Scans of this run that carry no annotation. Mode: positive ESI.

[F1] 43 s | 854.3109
strong (>30%): 511.162 204.086
medium (5-30%): 513.174 512.179 366.138 365.104 205.091 186.075 168.065 163.057 144.066 138.055
weak (<5%): 273.117 139.058

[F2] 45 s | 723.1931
strong (>30%): 381.079
medium (5-30%): 423.059 385.047 383.078 382.078 378.104 366.105 365.106 321.042 261.026 204.089
weak (<5%): 412.014 255.070 186.080

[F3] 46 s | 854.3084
strong (>30%): 512.168 511.164 366.140 204.086 168.065
medium (5-30%): 514.189 513.175 367.113 365.105 205.090 186.076 163.059 138.055 126.054

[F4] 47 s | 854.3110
strong (>30%): 512.170 511.162 204.087
medium (5-30%): 513.171 366.140 366.105 365.103 362.102 325.113 205.094 186.075 168.065 138.055 126.055

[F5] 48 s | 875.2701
strong (>30%): 362.096
medium (5-30%): 559.372 556.180 534.153 533.666 533.159 363.097 353.090 272.063 263.057 259.115
weak (<5%): 671.023 367.080 321.053

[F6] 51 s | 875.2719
strong (>30%): 362.097
medium (5-30%): 534.159 533.352 533.154 365.108 363.095 353.093 307.057 272.062 176.013 163.057
weak (<5%): 596.167 511.610 233.998

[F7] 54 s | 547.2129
strong (>30%): 188.070
medium (5-30%): 205.096 189.073 146.059

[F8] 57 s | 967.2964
strong (>30%): 626.182 625.178 365.105
medium (5-30%): 922.006 689.178 636.562 627.180 603.197 566.485 517.499 483.005 366.108 318.990 255.725

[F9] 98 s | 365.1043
strong (>30%): 365.104
medium (5-30%): 305.085 250.082 203.056 187.031 185.089 185.040 156.034 145.007 138.062 115.008 112.989 105.035 98.976

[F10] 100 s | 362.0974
strong (>30%): 296.908 289.798 267.880 256.957 200.047 191.038 189.010 182.032 170.991 155.948 149.030 145.047 98.977 98.033

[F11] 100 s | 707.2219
strong (>30%): 365.106
medium (5-30%): 646.204 637.256 619.654 593.723 493.835 444.887 366.108 337.962 288.845 281.063 266.901 164.924 126.033

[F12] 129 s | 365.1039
strong (>30%): 365.106
medium (5-30%): 309.906 293.366 281.183 239.855 238.966 212.908 195.176 195.040 170.033 164.980 138.998 97.031 87.006

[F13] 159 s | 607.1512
strong (>30%): 301.073
medium (5-30%): 329.070 302.076 279.084
weak (<5%): 307.082 251.149 152.060

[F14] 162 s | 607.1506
strong (>30%): 301.072
medium (5-30%): 530.798 526.374 490.840 451.900 329.069 307.088 302.077 259.106 253.112 240.021 214.125 145.098 115.057

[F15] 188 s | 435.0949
strong (>30%): 291.091 264.048 227.128 225.111 204.043 186.032 137.048 124.086 120.044 106.063
medium (5-30%): 435.095 280.044 206.036 104.048

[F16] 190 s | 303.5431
strong (>30%): 172.037 144.045
medium (5-30%): 282.026 264.019 246.010 238.033 220.023 206.997 202.017 188.985 184.006 173.041 146.060 116.049

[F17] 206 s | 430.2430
strong (>30%): 216.123 159.062
medium (5-30%): 430.248 328.862 253.925 216.974 195.963 180.066 179.078 145.012 113.055 102.089 99.043 87.047

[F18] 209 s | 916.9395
strong (>30%): 891.263 794.760 643.055 610.258 328.163 321.064 309.151 242.145 215.142 174.040 133.059 129.102 86.096 84.083

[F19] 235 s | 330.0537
strong (>30%): 311.080 218.028 202.105 161.044 156.076 156.011 155.067 108.044
medium (5-30%): 231.997 230.040 212.035 202.035 154.062 140.020

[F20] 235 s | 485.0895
strong (>30%): 385.048 367.037 311.080 156.077
medium (5-30%): 386.052 372.017 349.031 330.047 245.104 218.020 157.017 156.010 154.057 108.042

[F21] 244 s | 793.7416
strong (>30%): 764.430 763.924 284.122 213.086 211.143 183.149
medium (5-30%): 764.931 755.917 514.180 443.138 339.202 231.061 230.117 185.054

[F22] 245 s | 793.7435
strong (>30%): 764.927 764.421 763.930 514.178 339.203 284.124 213.087 183.148
medium (5-30%): 716.730 706.890 622.349 443.138 328.117 185.091

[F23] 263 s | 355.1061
strong (>30%): 305.070 259.118 257.103 244.094 243.087 200.081 186.066
medium (5-30%): 260.119 258.109 245.094 229.071 187.071 151.036 145.070

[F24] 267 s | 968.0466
strong (>30%): 523.296 522.789 495.289 426.239 282.179 280.166 252.110 230.115 197.130 195.079 183.150 169.131 136.076 132.077

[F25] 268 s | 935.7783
strong (>30%): 844.472 563.292 509.306 423.246 422.735 396.222 325.188 280.165 269.174 230.113 197.127 169.132 110.070 84.043

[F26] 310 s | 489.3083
strong (>30%): 237.099 219.091 201.078 183.068
medium (5-30%): 485.145 429.149 411.140 363.200 345.190 324.126 274.987 260.164 238.113 124.085

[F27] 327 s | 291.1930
strong (>30%): 289.290
medium (5-30%): 288.288 271.278 271.100 179.096 145.098 135.018 131.088 109.066 107.088 106.086 103.053 91.052 88.074

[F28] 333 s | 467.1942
strong (>30%): 156.075
medium (5-30%): 467.196 449.187 405.165 280.149 264.157 246.146 233.143 230.151 188.143 139.115 133.064 111.114 108.045

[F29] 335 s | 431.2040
strong (>30%): 133.064
medium (5-30%): 380.120 371.998 290.889 252.060 243.120 215.063 204.045 202.051 151.074 136.936 135.079 134.066 105.070

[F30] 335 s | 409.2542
strong (>30%): 409.254
medium (5-30%): 342.244 313.204 313.085 290.896 269.082 268.088 254.081 229.125 212.062 202.911 183.055 107.051 78.004

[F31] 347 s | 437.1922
strong (>30%): 437.191 303.118
medium (5-30%): 409.158 391.137 367.016 304.119 286.064 263.070 259.098 252.155 162.069 108.094 106.044 97.029

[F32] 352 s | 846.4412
strong (>30%): 437.191 415.210 135.080 119.085
medium (5-30%): 807.990 426.259 416.215 295.116 281.137 211.142 147.066 129.052 120.088 101.069

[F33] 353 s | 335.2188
strong (>30%): 335.218
medium (5-30%): 295.887 294.241 294.214 229.072 219.874 218.185 164.120 162.966 152.892 147.085 135.123 119.081 88.076

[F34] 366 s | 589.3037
strong (>30%): 466.221 448.211 352.120 328.123 310.109 298.109 293.206 280.098 256.099 204.042 186.029 182.028 134.058 124.087

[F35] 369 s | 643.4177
strong (>30%): 333.202
medium (5-30%): 337.104 335.216 334.204
weak (<5%): 334.247 331.186

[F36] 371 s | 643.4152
strong (>30%): 335.217 333.203
medium (5-30%): 387.212 336.220 334.208 333.706 332.092 331.187 317.157 283.009 206.106 124.092
weak (<5%): 459.155 312.167

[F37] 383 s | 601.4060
strong (>30%): 333.204 291.192
medium (5-30%): 335.223 334.207 333.093 331.185 294.204 292.194
weak (<5%): 504.098 323.126 265.209 212.149 171.990 106.109

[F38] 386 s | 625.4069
strong (>30%): 333.203 315.192
medium (5-30%): 623.032 622.029 334.207
weak (<5%): 335.212 316.195

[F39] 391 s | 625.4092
strong (>30%): 622.029 333.204
medium (5-30%): 623.031 622.123 540.004 357.150 335.210 332.195 332.089 331.952 331.186 315.191 245.934 146.967

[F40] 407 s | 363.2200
strong (>30%): 105.000
medium (5-30%): 351.198 292.948 244.906 223.117 215.069 200.095 193.060 184.074 177.021 165.069 153.057 149.137 85.107

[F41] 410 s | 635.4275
strong (>30%): 341.208 317.208
medium (5-30%): 343.216 342.211 340.196 339.192 318.212
weak (<5%): 277.215

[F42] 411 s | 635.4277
strong (>30%): 341.207 317.207
medium (5-30%): 545.264 367.255 343.210 342.211 340.191 339.189 319.224 318.210 227.165
weak (<5%): 539.405 367.156 136.062

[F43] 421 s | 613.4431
strong (>30%): 319.223 317.208
medium (5-30%): 387.134 320.228 318.208 279.226 231.097
weak (<5%): 517.002 339.197 333.198 321.231 320.290 294.242 152.118

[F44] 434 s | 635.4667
strong (>30%): 635.466
medium (5-30%): 633.487 375.185 285.241
weak (<5%): 425.261 424.273 376.186 358.169 351.232 350.239 333.201 325.230 319.225 157.066

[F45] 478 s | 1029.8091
strong (>30%): 1029.812
medium (5-30%): 1009.857 691.530 367.195
weak (<5%): 1027.993 1009.809 702.291 695.548 651.565 312.931 311.207 307.177 287.183 241.166

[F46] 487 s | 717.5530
strong (>30%): 717.551
weak (<5%): 453.316 437.279 435.295 405.281 385.189 384.195 379.286 378.269 365.110 353.273 313.284 244.068 171.000

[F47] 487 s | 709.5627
strong (>30%): 379.284 353.268
medium (5-30%): 380.287 354.270
weak (<5%): 413.309 381.289

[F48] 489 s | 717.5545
strong (>30%): 717.558
medium (5-30%): 361.275
weak (<5%): 681.591 479.320 405.283 385.179 365.234 364.304 363.291 350.192 338.198 242.289 177.092 135.117

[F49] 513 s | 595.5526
strong (>30%): 595.554
medium (5-30%): 496.265 343.258 185.099 131.090 113.081 111.113 111.011 99.064 95.084 93.071 85.051 81.071 77.012

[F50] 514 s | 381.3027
strong (>30%): 381.302
medium (5-30%): 251.133 203.072 199.002 195.170 185.011 174.992 170.998 168.982 167.043 146.081 126.052 95.086 93.073

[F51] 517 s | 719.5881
strong (>30%): 719.588
medium (5-30%): 577.532
weak (<5%): 716.302 627.392 580.581 561.946 522.771 381.302 363.323 359.294 331.120 274.277 257.148 184.075

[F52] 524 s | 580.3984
strong (>30%): 560.365 559.372 474.284 291.227 244.904 233.176 225.069 219.179 209.011 203.130 124.083 121.107 87.045 72.978

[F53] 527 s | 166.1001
strong (>30%): 124.088 107.059
medium (5-30%): 166.103 148.097 125.092 83.065

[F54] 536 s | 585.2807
strong (>30%): 300.147 299.144
medium (5-30%): 583.381 299.064 287.147 286.137 284.125 281.051 271.148 269.121 226.115 211.129 210.122
weak (<5%): 197.120

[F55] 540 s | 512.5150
strong (>30%): 512.513 283.267 257.268 256.269
medium (5-30%): 403.201 365.110 284.274 277.215 274.279 228.244 128.158 102.091 95.089 88.078

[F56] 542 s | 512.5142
strong (>30%): 512.511 283.268 256.268
medium (5-30%): 498.259 339.333 285.277 284.269 274.278 257.269 229.236 228.237 102.091 94.074 49.036

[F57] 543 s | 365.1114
strong (>30%): 365.111
medium (5-30%): 347.927 347.105 255.158 238.965 237.265 207.912 185.055 162.130 161.132 157.102 125.002 105.071 74.001

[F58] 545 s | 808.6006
strong (>30%): 808.597 625.527 184.077 146.984
medium (5-30%): 750.520 749.526 626.534 604.541 525.332 185.083 141.167 135.107 99.122 82.942

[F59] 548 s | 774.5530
strong (>30%): 184.078
medium (5-30%): 756.586 633.574 633.522 631.573 387.291 293.280 293.225 285.009 254.118 146.925 93.074 88.983 81.892

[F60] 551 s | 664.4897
strong (>30%): 203.131 175.140 117.094 87.046
medium (5-30%): 551.521 495.274 475.296 399.240 341.201 233.183 149.033 145.091 115.075 87.030

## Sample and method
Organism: Homo sapiens
Instrument: maXis
Study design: Human breast milk was extracted with different solvents (methanol and ethanol at 50% and 80%) to compare extraction efficiency. Samples were analysed by C18 reversed-phase UHPLC-MS/MS in positive mode.
Preparation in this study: Breast milk extracted with methanol or ethanol at 50% or 80%; C18 RP-UHPLC on Bruker maXis Impact, positive-mode LC-MS/MS.
Method: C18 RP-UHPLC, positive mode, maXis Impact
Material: breast milk
Extract: 80% ethanol
Dataset: Breast Milk metabolomics - Solvent Screen - take 2
